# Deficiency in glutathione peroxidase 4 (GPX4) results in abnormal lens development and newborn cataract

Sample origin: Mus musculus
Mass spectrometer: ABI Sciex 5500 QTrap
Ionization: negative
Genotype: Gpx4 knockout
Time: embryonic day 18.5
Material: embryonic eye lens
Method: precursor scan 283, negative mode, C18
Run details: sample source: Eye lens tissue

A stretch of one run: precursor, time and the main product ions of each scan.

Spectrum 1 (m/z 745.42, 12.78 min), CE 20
282.21   100
745.45   64
281.26   50
480.27   39
283.22   26
284.26   17
281.83   13
481.19   13
256.17   12
408.90   9
473.86   6
539.02   4

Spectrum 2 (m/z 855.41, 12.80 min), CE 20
304.27   100
303.28   88
331.26   43
332.23   36
795.54   31
509.25   27
305.25   19
283.29   15
508.15   15
564.82   12
331.88   11
309.19   6
306.26   4
332.57   4
590.84   4

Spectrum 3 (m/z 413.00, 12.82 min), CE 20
412.94   100
372.97   65
392.95   49
352.97   35
332.95   24
312.98   15
329.01   14
309.02   13
324.99   13
305.02   10
307.05   9
269.00   8
289.02   8
344.94   8
249.06   7
113.00   7
326.98   7
225.03   5
287.01   5
292.96   4
347.00   4
284.94   4
323.01   4
384.96   4
205.03   3
213.05   3
369.03   3
310.09   3

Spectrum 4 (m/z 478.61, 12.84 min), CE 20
478.92   100
418.93   40
458.92   40
438.93   38
358.96   35
398.95   35
334.98   32
378.96   29
375.00   25
314.99   23
354.92   22
306.98   15
394.96   12
351.04   11
370.92   11
267.00   10
372.99   10
327.04   10
338.99   9
319.05   9
352.95   9
410.94   8
294.93   8
310.99   8
329.10   8
390.90   8
478.24   7
410.10   6

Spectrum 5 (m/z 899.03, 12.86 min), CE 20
898.84   100
550.91   96
878.83   81
373.03   78
694.82   70
338.98   58
555.03   55
674.85   45
450.98   43
490.94   42
502.93   42
614.95   42
634.89   40
798.90   40
818.89   39
473.18   37
512.92   36
594.96   34
357.00   33
758.77   33
534.94   31
620.93   31
650.86   31
676.90   31
738.96   31
361.00   28
445.11   28
350.95   27

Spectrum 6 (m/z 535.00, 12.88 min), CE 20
534.95   100
474.93   43
390.95   39
514.95   33
454.89   29
434.90   26
494.91   24
318.98   23
351.00   20
330.99   20
408.93   17
304.96   17
303.02   16
414.97   16
306.99   15
317.04   15
410.94   13
378.93   12
370.99   12
309.00   12
394.94   12
335.02   12
349.00   12
430.90   9
351.55   9
387.01   9
327.00   8
466.99   8

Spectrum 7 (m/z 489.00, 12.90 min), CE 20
488.93   100
468.90   57
408.93   54
428.92   48
448.92   40
324.98   30
345.00   23
368.99   22
343.03   21
305.02   18
365.00   17
388.93   17
384.95   17
401.00   15
306.99   13
316.96   13
349.05   12
404.98   12
341.02   12
420.95   12
321.04   11
350.99   11
363.00   10
323.08   10
380.98   9
353.12   8
383.04   8
273.08   8

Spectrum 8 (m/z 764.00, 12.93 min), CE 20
717.56   100
763.95   58
255.18   35
406.20   27
723.95   25
718.39   19
400.00   18
704.39   18
407.26   16
241.27   14
466.45   14
493.25   14
362.97   13
412.95   13
408.21   12
469.98   12
424.91   11
457.12   10
346.75   10
466.21   10
643.90   10
743.92   10
345.90   8
389.27   8
666.94   8
718.58   8
480.20   8
499.90   8

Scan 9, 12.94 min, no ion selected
745.00   100
767.58   27
806.42   19
794.72   14
730.55   10
791.23   8
430.71   6
702.82   6
719.34   6
406.12   6
401.57   5
494.82   5
813.31   5
862.42   4

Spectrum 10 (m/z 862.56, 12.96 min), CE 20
331.27   100
726.43   47
462.19   30
281.29   29
407.10   29
782.75   29
638.89   27
492.28   26
544.90   26
862.93   24
490.95   17
672.90   17
738.85   17
504.72   16
551.01   15
103.14   14
313.16   14
417.00   14
578.89   14
333.40   13
414.91   13
610.97   13
640.88   13
350.98   12
492.89   12
517.95   10
630.85   10
719.06   10

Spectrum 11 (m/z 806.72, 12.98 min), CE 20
746.40   100
281.29   19
282.23   17
359.24   15
255.26   14
508.13   14
283.29   12
507.25   12
481.27   11
482.26   11
361.41   9
361.25   8
542.92   8
480.31   7
489.12   7
501.00   7
747.17   6
256.20   5
256.34   5
464.26   5
760.65   5
405.30   5
646.80   4
806.43   4
257.25   4

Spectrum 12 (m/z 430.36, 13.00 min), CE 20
327.02   100
390.98   81
370.00   80
307.01   61
410.91   51
389.99   48
370.97   46
409.94   34
330.96   30
351.03   27
328.04   26
367.13   25
306.02   24
349.96   22
329.96   19
342.07   19
317.03   15
321.95   15
323.05   14
346.92   14
383.00   14
304.00   13
326.12   13
208.95   13
341.15   13
340.05   11
340.92   11
199.07   10

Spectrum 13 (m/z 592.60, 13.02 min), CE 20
592.92   100
572.92   62
408.95   48
452.91   38
428.90   34
448.93   31
512.96   27
407.00   25
552.96   25
492.96   23
468.92   22
338.96   21
340.95   20
389.07   19
367.00   17
426.91   16
327.05   16
328.98   16
404.95   16
592.40   16
364.91   15
400.95   15
392.92   14
450.89   14
369.02   13
444.95   13
506.91   13
472.96   13

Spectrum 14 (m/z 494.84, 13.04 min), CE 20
494.93   100
434.94   42
454.95   42
414.92   37
350.97   37
394.99   27
474.92   25
331.01   23
307.03   23
390.91   22
370.94   21
327.00   20
374.96   20
302.98   18
346.96   16
368.97   16
323.05   13
311.01   13
367.05   12
305.10   11
308.98   10
356.94   10
329.00   10
348.99   10
384.98   10
286.96   9
325.02   9
318.92   8

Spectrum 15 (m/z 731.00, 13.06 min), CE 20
730.88   100
566.86   60
467.03   52
710.90   42
446.91   41
670.83   39
309.30   39
281.26   34
486.93   34
404.96   32
466.33   31
478.90   30
650.92   30
482.99   30
590.87   30
610.94   30
690.92   28
442.90   27
344.98   27
550.86   27
530.92   26
498.90   25
458.91   25
282.25   24
516.93   24
586.88   24
310.34   23
423.04   23

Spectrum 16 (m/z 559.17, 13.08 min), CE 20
558.92   100
538.91   83
374.94   78
498.93   58
518.93   48
355.01   45
414.94   44
394.98   43
434.96   42
365.00   33
478.90   32
392.98   31
438.91   31
370.93   29
350.99   28
323.02   28
458.90   27
328.95   26
307.05   25
315.00   25
366.99   24
346.97   23
398.96   23
540.86   22
349.00   21
331.01   20
342.95   20
309.01   19

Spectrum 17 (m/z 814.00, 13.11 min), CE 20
753.87   100
813.93   97
793.85   63
627.97   56
544.09   50
589.97   42
733.86   42
383.98   34
481.95   33
568.10   32
609.88   32
379.96   31
687.84   30
773.86   29
337.24   27
545.94   27
403.92   25
558.01   24
575.90   24
653.90   24
305.24   22
421.99   22
492.25   21
541.00   21
342.03   20
489.90   20
445.96   19
753.44   19

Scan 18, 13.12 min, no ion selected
745.13   100
806.41   18
794.18   16
766.79   11
717.73   6
426.83   5
729.48   4

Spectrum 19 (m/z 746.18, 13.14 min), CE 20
281.25   100
746.44   67
481.20   57
700.38   40
282.22   36
284.32   36
283.23   25
311.29   23
436.17   21
491.90   16
255.19   14
685.81   13
256.27   12
482.22   12
725.86   11
480.20   9
418.25   7
282.69   6
489.99   6

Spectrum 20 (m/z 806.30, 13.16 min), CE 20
746.40   100
281.21   51
255.23   30
282.23   25
481.23   21
256.22   18
480.22   14
482.24   13
508.26   13
745.40   12
512.05   10
507.25   8
359.24   7
283.21   7
361.25   7
506.90   7
506.33   6
483.12   4

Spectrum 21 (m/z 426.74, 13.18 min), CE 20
426.94   100
406.91   87
303.00   69
386.92   42
347.35   27
367.08   24
319.06   21
263.10   19
339.09   19
310.97   15
323.15   15
327.00   14
358.98   12
283.09   10
346.89   9
232.96   8
300.87   8
307.09   4

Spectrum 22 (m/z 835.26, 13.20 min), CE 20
630.93   100
530.93   59
523.05   56
650.89   56
303.22   41
550.93   41
674.86   40
814.99   38
363.07   37
690.93   36
834.89   36
610.87   32
614.92   31
735.00   31
442.92   28
488.86   28
499.00   28
331.33   26
367.00   26
394.97   26
480.99   24
592.83   24
304.28   23
424.98   23
465.10   23
754.97   23
574.81   22
714.86   22

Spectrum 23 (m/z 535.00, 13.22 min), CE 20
534.92   100
514.96   43
390.94   41
474.91   37
454.92   36
494.96   34
350.98   26
346.97   25
414.95   23
450.95   19
410.89   19
428.95   19
388.96   18
535.34   17
330.99   17
370.98   16
323.05   15
311.10   15
303.02   14
434.91   13
366.99   12
341.06   12
327.08   11
299.11   10
343.00   10
406.98   9
487.00   9
395.06   9

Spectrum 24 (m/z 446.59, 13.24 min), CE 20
446.92   100
386.96   47
406.94   44
426.92   41
322.97   38
303.00   29
366.95   28
359.01   24
347.01   23
301.03   17
342.99   16
282.99   14
340.98   13
338.96   12
401.03   11
317.01   11
360.99   10
345.01   10
321.00   9
307.02   8
362.96   7
378.98   7
275.05   7
299.00   7
314.98   7
383.01   6
326.98   5
308.08   5

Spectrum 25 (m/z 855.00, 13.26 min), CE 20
303.25   100
794.39   84
795.40   41
304.24   33
331.30   30
854.72   20
403.00   20
670.95   19
591.05   18
607.60   18
255.28   16
259.23   16
305.29   15
569.00   15
509.30   14
332.25   13
408.95   12
489.25   12
834.91   11
754.83   11
855.08   11
526.90   10
794.90   9
440.91   9
564.94   9
303.86   8
434.86   7
490.92   7

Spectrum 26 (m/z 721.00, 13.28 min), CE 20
720.85   100
496.96   78
681.05   69
640.92   51
580.93   49
318.99   48
430.88   48
412.94   47
516.97   43
456.95   39
540.85   37
620.92   36
400.95   35
429.01   35
362.87   34
337.02   33
532.87   33
601.09   33
359.99   32
490.90   32
315.60   29
386.01   29
700.84   29
515.00   28
384.92   27
536.91   24
476.95   23
403.07   22

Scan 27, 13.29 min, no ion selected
745.08   100
807.29   25
521.00   19
766.66   19
831.88   14
701.31   13
795.24   13
730.33   11
480.25   7
718.91   7
771.60   7
775.80   7
790.00   5

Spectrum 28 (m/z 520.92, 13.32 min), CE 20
520.89   100
500.94   48
440.94   47
480.93   44
316.95   33
420.94   33
337.02   30
437.05   29
356.97   29
400.94   26
376.98   23
416.94   23
460.96   23
396.95   19
394.97   18
335.05   17
349.01   17
352.99   17
328.96   16
432.90   14
314.97   13
392.95   13
414.90   13
373.00   12
374.91   12
340.99   11
332.95   10
434.99   10

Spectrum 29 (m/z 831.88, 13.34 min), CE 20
771.42   100
281.22   64
282.21   47
506.24   29
308.28   26
307.29   21
507.24   15
772.52   10
508.25   10
283.24   7
498.98   7
631.89   6
415.86   4
489.31   4

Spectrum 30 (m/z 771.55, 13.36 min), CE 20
281.26   100
507.25   53
307.26   33
308.45   33
308.22   30
309.28   27
771.49   27
455.85   17
647.91   14
725.33   14
771.69   14
506.16   13
393.92   11
282.25   9
545.88   9
310.18   7
542.92   7
410.95   6

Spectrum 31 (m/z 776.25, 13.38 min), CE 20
716.42   100
331.29   41
255.22   23
462.27   21
478.20   13
313.23   12
253.26   10
329.21   10
776.36   9
331.46   8
464.11   7
370.99   7
306.02   6
480.22   6
363.95   5
715.54   5
464.28   5
466.17   4
627.91   4

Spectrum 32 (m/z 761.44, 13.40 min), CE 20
715.48   100
405.28   38
387.21   16
403.03   13
448.88   12
640.83   12
396.92   10
526.93   7
552.93   7
592.80   7
536.88   6
576.83   6
720.87   5
620.92   4
701.45   4

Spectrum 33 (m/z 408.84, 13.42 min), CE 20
408.94   100
368.96   47
304.97   40
348.97   29
388.94   27
328.99   19
308.95   13
324.99   11
341.09   10
302.99   9
322.97   8
300.99   6
321.02   6
344.99   6
245.03   5
265.08   5
280.94   5
285.02   4
309.17   4
363.15   4
346.95   4
360.90   4
225.00   3
239.05   3
380.97   3
260.98   3
329.36   3
257.04   3

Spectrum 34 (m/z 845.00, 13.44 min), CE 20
660.92   100
824.88   73
620.91   60
844.89   52
784.88   48
600.91   47
616.98   42
478.97   42
560.93   40
638.86   39
664.85   37
618.94   36
640.95   35
680.87   35
804.96   35
516.92   35
636.90   32
548.89   29
418.96   29
724.83   28
452.94   27
518.87   27
541.01   25
744.83   25
456.95   24
464.93   24
577.01   24
624.85   24

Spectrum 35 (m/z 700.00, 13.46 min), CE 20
436.20   100
281.23   79
700.38   31
255.25   25
418.23   22
462.25   14
434.05   14
496.01   9
699.89   8
464.32   7
639.94   6
375.21   6
560.00   6
281.59   5
475.92   5
512.08   5
680.08   5
533.97   4
619.88   4
428.25   4
418.50   4
436.80   4

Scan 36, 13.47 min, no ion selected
745.03   100
807.12   37
767.00   19
855.71   14
833.50   13
886.76   13
492.75   8
718.60   6
448.00   4
731.00   4

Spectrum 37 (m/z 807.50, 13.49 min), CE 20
747.44   100
746.47   25
282.29   22
256.24   18
507.27   17
508.35   13
465.27   12
481.33   11
255.15   8
284.21   8
281.25   7
483.17   6
787.91   5
381.05   4
482.24   4

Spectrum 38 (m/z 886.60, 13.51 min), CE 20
660.95   100
546.87   62
577.00   56
419.27   44
886.29   41
602.85   38
642.92   38
420.93   31
512.97   31
658.94   31
348.91   25
456.87   25
460.91   25
700.86   25
706.95   25
866.95   25
886.54   25
331.27   19
410.96   19
454.87   19
694.89   19
337.25   12
534.97   12
542.91   12
622.97   12
886.76   12
490.96   9
516.86   9

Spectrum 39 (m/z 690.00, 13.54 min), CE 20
689.95   100
629.91   36
609.91   28
589.93   25
485.93   22
506.05   21
545.90   19
399.97   18
465.94   18
565.95   17
525.95   17
549.95   17
452.21   15
299.09   14
473.96   14
523.91   14
529.95   14
372.95   13
421.90   13
457.97   13
346.00   12
441.00   12
446.15   12
532.90   12
543.90   12
649.90   12
501.94   11
427.04   11

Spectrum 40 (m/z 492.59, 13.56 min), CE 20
492.92   100
472.91   46
432.94   42
412.94   37
452.96   32
368.95   29
348.99   25
392.95   22
328.99   20
345.00   19
309.01   19
301.04   16
343.02   16
372.98   13
332.99   12
409.02   12
384.96   11
492.23   11
388.96   11
364.94   10
305.07   8
249.15   8
326.96   8
325.04   8
309.21   7
322.74   7
289.06   6
306.99   6

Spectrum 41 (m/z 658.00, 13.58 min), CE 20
473.97   100
657.91   100
637.94   76
537.88   65
413.98   63
513.96   57
617.97   48
493.91   43
658.07   38
597.85   37
598.05   37
350.98   32
578.05   32
434.02   29
447.92   29
366.11   28
443.97   27
453.94   27
497.88   26
390.05   25
394.05   25
528.85   25
531.87   25
557.85   25
452.96   23
573.92   23
429.90   22
298.01   21

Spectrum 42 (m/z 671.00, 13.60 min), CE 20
670.94   100
466.87   47
526.92   45
590.91   38
630.93   37
445.03   35
650.95   34
610.90   31
486.95   30
570.95   29
546.94   26
406.97   23
506.95   23
354.93   22
562.97   22
426.91   21
418.96   19
439.00   19
510.94   19
424.93   19
446.92   19
420.90   18
414.99   17
367.05   15
327.09   14
421.98   14
484.98   14
504.92   13

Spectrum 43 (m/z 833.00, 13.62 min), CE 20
309.32   100
281.24   72
283.31   71
282.34   56
772.41   51
773.43   51
508.28   49
509.41   33
752.96   33
562.85   24
712.85   22
397.20   21
589.00   21
535.33   20
668.86   20
338.35   18
460.99   16
508.95   16
628.92   16
693.00   16
792.95   16
502.98   15
356.38   14
479.03   14
313.05   12
549.02   12
572.95   12
585.03   12

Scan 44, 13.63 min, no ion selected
745.02   100
832.00   25
490.00   22
474.57   14
451.25   11
807.80   11
727.00   6

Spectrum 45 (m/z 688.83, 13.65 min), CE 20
688.93   100
648.90   60
628.93   55
465.02   53
668.95   47
568.99   44
484.93   43
390.94   42
504.86   42
549.01   42
414.91   40
351.01   37
528.91   36
440.90   33
381.00   31
503.01   29
396.15   28
416.90   27
319.15   26
474.89   26
446.91   22
562.05   21
376.86   19
404.94   19
448.89   19
478.86   19
426.93   17
567.10   17

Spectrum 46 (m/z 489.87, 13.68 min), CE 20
489.95   100
429.94   29
469.96   26
449.92   25
409.99   17
326.06   15
360.21   15
428.14   12
300.10   11
359.18   10
389.95   10
369.96   8
422.00   8
346.08   8
339.23   8
354.00   8
317.96   7
335.98   7
324.02   7
441.95   6
302.01   6
306.04   6
349.99   6
426.03   6
446.04   6
443.96   6
383.99   6
403.95   6

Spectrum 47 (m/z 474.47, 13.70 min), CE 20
474.22   100
374.98   11
434.95   9
454.90   9
414.96   8
331.00   5
315.16   5
394.97   5
354.93   4
311.02   4
389.04   3
328.91   3
302.96   3
343.03   3
307.04   3
326.97   3
350.97   3
319.15   2
289.02   2
316.92   2
339.03   2
331.27   2
267.05   2
368.89   2
283.00   1
347.04   1
254.95   1
366.95   1

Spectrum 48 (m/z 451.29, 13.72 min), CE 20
450.93   100
405.24   67
306.98   66
410.94   45
371.05   37
326.97   33
390.94   32
430.99   32
350.95   27
331.06   26
451.27   24
305.03   21
363.06   21
387.25   18
322.95   18
344.97   17
367.06   17
266.97   16
353.14   14
300.93   13
307.47   13
346.92   12
321.12   11
386.99   11
247.06   10
308.98   8
303.16   8
311.09   7

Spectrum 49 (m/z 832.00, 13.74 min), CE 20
772.44   100
309.25   93
281.26   63
508.23   58
771.41   18
281.95   13
283.28   12
534.26   8
282.23   7
506.21   7
507.19   6
832.15   4

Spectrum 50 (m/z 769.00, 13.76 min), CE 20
768.90   100
481.17   53
544.95   45
478.96   40
518.94   40
541.03   40
624.91   34
505.07   33
525.00   33
608.89   32
584.94   31
429.05   30
498.92   30
512.92   30
305.18   29
308.96   28
560.86   26
421.96   25
648.94   25
688.93   23
403.01   22
366.88   21
516.91   21
719.38   21
708.88   20
255.21   20
311.05   20
342.96   20

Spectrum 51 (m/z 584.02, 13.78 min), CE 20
583.92   100
523.93   49
563.92   37
419.95   32
400.00   30
366.04   29
443.89   26
483.96   26
543.97   25
503.93   22
360.00   20
423.97   17
379.92   15
418.96   15
354.15   14
479.88   13
495.90   12
463.90   12
314.08   11
409.88   11
439.90   11
351.96   10
370.03   10
312.05   10
336.01   10
361.92   10
497.97   10
371.95   9
